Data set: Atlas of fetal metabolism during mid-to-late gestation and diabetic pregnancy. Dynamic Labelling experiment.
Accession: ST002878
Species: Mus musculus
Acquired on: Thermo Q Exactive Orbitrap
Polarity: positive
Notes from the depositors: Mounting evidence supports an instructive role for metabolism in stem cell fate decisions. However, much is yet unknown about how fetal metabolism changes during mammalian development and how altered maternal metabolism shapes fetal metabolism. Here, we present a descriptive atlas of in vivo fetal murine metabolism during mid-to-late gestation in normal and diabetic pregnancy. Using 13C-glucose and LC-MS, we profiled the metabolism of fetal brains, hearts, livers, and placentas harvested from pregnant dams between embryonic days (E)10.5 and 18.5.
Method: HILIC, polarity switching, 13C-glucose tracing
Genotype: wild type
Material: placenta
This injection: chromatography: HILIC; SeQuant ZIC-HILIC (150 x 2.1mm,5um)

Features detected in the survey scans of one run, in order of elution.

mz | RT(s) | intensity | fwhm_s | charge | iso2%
471.1027 | 467 | 9.7e4 | 15 | 1 | -
85.0289 | 467 | 8.6e4 | 28 | - | -
266.1228 | 467 | 7.4e4 | 25 | - | -
175.0710 | 467 | 6.3e4 | 16 | - | -
568.1828 | 467 | 5.4e4 | 34 | - | -
227.1133 | 467 | 4.5e4 | 18 | - | -
361.1818 | 467 | 4.2e4 | 16 | - | -
190.0252 | 467 | 4.1e4 | 12 | - | -
217.0659 | 467 | 3.5e4 | 25 | - | -
460.1919 | 467 | 3.5e4 | 15 | - | -
252.1070 | 467 | 3.5e4 | 25 | - | -
150.0756 | 467 | 3.2e4 | 21 | - | -
249.1439 | 467 | 2.9e4 | 12 | - | -
324.1282 | 467 | 2.4e4 | 22 | - | -
448.1201 | 467 | 2.1e4 | 12 | - | -
80.0500 | 467 | 1.8e4 | 50 | - | -
199.1691 | 467 | 1.5e4 | 28 | - | -
111.0443 | 467 | 1.5e4 | 37 | - | -
213.1229 | 467 | 1.4e4 | 25 | - | -
212.1055 | 470 | 7.4e4 | 25 | - | -
364.0628 | 470 | 6.2e4 | 28 | - | -
148.0685 | 470 | 5.8e4 | 18 | - | -
135.0222 | 470 | 5.5e4 | 15 | - | -
118.0562 | 470 | 4.2e4 | 12 | - | -
455.1099 | 470 | 3.2e4 | 12 | - | -
87.0795 | 470 | 3.1e4 | 15 | - | -
722.1921 | 470 | 2.6e4 | 15 | - | -
441.1466 | 470 | 2.5e4 | 12 | - | -
198.0888 | 470 | 2.4e4 | 28 | - | -
541.1620 | 470 | 2.3e4 | 12 | - | -
86.0717 | 470 | 1.9e4 | 12 | - | -
196.0601 | 470 | 1.9e4 | 22 | - | -
693.2535 | 470 | 1.8e4 | 12 | - | -
107.0534 | 470 | 1.6e4 | 22 | - | -
247.0474 | 470 | 1.0e4 | 19 | - | -
203.1133 | 473 | 8.9e4 | 18 | - | -
315.0789 | 473 | 7.4e4 | 25 | - | -
118.0650 | 473 | 6.4e4 | 21 | - | -
503.1290 | 473 | 6.0e4 | 21 | - | -
118.0656 | 473 | 5.9e4 | 15 | - | -
363.1355 | 473 | 5.6e4 | 15 | - | -
98.9839 | 473 | 4.9e4 | 25 | - | -
306.1285 | 473 | 4.5e4 | 12 | - | -
293.0974 | 473 | 3.7e4 | 12 | - | -
100.0508 | 473 | 3.1e4 | 15 | - | -
525.1109 | 473 | 3.1e4 | 18 | - | -
172.0717 | 473 | 2.5e4 | 15 | - | -
546.2007 | 473 | 2.5e4 | 56 | - | -
332.0377 | 473 | 2.5e4 | 25 | - | -
323.1803 | 473 | 2.0e4 | 18 | - | -
337.1958 | 473 | 1.7e4 | 15 | - | -
151.1115 | 473 | 1.6e4 | 22 | - | -
198.0522 | 476 | 9.7e4 | 21 | - | -
119.0582 | 476 | 8.9e4 | 18 | - | -
175.1076 | 476 | 7.0e4 | 21 | - | -
189.0974 | 476 | 6.0e4 | 18 | - | -
164.0914 | 476 | 4.7e4 | 21 | - | -
133.0970 | 476 | 3.1e4 | 22 | - | -
531.1541 | 476 | 2.7e4 | 12 | - | -
112.1162 | 476 | 2.6e4 | 75 | - | -
168.0684 | 476 | 2.6e4 | 53 | - | -
116.1071 | 476 | 2.4e4 | 21 | - | -
73.0402 | 476 | 2.0e4 | 12 | - | -
72.0561 | 476 | 1.7e4 | 12 | - | -
136.0213 | 479 | 6.7e4 | 171 | - | -
246.1556 | 479 | 4.8e4 | 28 | - | -
70.0657 | 479 | 1.8e4 | 12 | - | -
86.0969 | 482 | 8.6e4 | 25 | - | -
114.0550 | 482 | 5.4e4 | 25 | - | -
384.1136 | 482 | 5.0e4 | 13 | - | -
252.0636 | 482 | 4.4e4 | 31 | - | -
454.1006 | 482 | 4.3e4 | 22 | - | -
146.0810 | 482 | 4.0e4 | 105 | - | -
98.0603 | 482 | 3.9e4 | 34 | - | -
195.0874 | 482 | 2.3e4 | 70 | - | -
89.0430 | 482 | 2.3e4 | 25 | - | -
141.0656 | 482 | 2.2e4 | 31 | - | -
246.0790 | 482 | 2.1e4 | 25 | - | -
306.0922 | 482 | 2.1e4 | 44 | - | -
98.9807 | 482 | 1.8e4 | 28 | - | -
156.0419 | 482 | 1.5e4 | 25 | - | -
322.0165 | 482 | 9.7e3 | 21 | - | -
198.0841 | 485 | 9.5e4 | 15 | - | -
218.1496 | 485 | 8.1e4 | 19 | - | -
115.0867 | 485 | 7.6e4 | 22 | - | -
184.0917 | 485 | 6.2e4 | 25 | - | -
356.0311 | 485 | 5.4e4 | 18 | - | -
192.0241 | 485 | 5.3e4 | 15 | - | -
374.0948 | 485 | 3.8e4 | 22 | - | -
425.0430 | 485 | 3.7e4 | 28 | - | -
378.0133 | 485 | 3.4e4 | 13 | - | -
285.1187 | 485 | 2.6e4 | 22 | - | -
359.1249 | 485 | 2.2e4 | 25 | - | -
283.1646 | 485 | 1.7e4 | 125 | - | -
107.0857 | 485 | 1.4e4 | 115 | - | -
71.0712 | 485 | 1.3e4 | 31 | - | -
113.0000 | 488 | 9.5e4 | 12 | - | -
88.1125 | 488 | 7.1e4 | 12 | - | -
480.0993 | 488 | 6.8e4 | 12 | - | -
297.0339 | 488 | 6.3e4 | 22 | - | -
